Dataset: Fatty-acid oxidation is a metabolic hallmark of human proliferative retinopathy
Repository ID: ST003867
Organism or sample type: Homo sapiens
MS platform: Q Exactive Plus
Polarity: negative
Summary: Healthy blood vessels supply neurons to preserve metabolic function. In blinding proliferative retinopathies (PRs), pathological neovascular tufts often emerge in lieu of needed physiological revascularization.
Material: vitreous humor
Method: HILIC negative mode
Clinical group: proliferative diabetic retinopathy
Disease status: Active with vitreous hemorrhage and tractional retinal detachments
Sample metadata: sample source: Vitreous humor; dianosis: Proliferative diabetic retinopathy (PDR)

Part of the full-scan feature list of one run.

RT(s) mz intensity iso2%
928 172.950 1.6e5 -
928 209.074 1.5e5 -
930 78.967 1.3e5 -
930 141.017 1.5e6 -
930 110.993 3.4e5 -
930 109.996 5.5e5 -
930 172.965 2.0e5 -
931 157.033 1.4e5 -
932 119.017 7.0e5 -
933 96.977 2.8e5 -
934 108.998 2.0e5 -
934 175.037 1.7e5 -
934 141.001 1.5e5 -
934 89.024 1.6e6 -
934 172.965 1.5e5 -
935 175.035 2.0e5 -
936 78.967 2.0e5 -
936 141.017 1.6e6 -
936 110.993 4.2e5 -
937 175.036 1.9e5 -
938 141.017 1.5e6 -
938 172.966 1.8e5 -
939 119.017 7.6e5 -
939 175.036 2.0e5 -
939 96.977 2.3e5 -
939 119.017 6.7e5 -
940 175.053 1.3e5 -
940 78.967 1.8e5 -
941 212.058 1.6e5 -
941 96.977 2.4e5 -
942 141.017 1.4e6 -
942 78.967 1.5e5 -
942 172.965 1.5e5 -
942 172.966 1.4e5 -
942 169.018 4.2e5 -
943 96.977 2.5e5 -
943 78.967 1.5e5 -
944 141.001 1.7e5 -
944 109.996 6.7e5 -
945 212.061 4.1e5 -
945 89.025 1.3e6 -
946 96.977 2.3e5 -
946 175.035 2.1e5 -
946 89.024 1.5e6 -
946 172.950 1.4e5 -
946 78.967 1.8e5 -
947 172.965 1.5e5 -
947 96.977 2.5e5 -
947 108.998 2.5e5 -
947 141.017 1.3e6 -
948 78.967 1.8e5 -
948 109.996 7.6e5 -
948 172.952 1.4e5 -
950 141.017 1.5e6 -
950 214.079 2.9e5 -
950 175.036 2.2e5 -
950 110.993 4.6e5 -
951 110.993 4.9e5 -
951 78.967 1.9e5 -
952 172.966 1.3e5 -
953 96.977 2.6e5 -
953 78.967 1.5e5 -
954 141.017 1.7e6 -
954 177.040 1.1e6 -
954 108.998 2.9e5 -
955 89.024 1.6e6 -
955 212.058 2.2e5 -
955 77.970 2.8e5 -
956 96.977 2.7e5 -
957 78.967 1.9e5 -
957 89.024 1.4e6 -
959 89.024 1.4e6 -
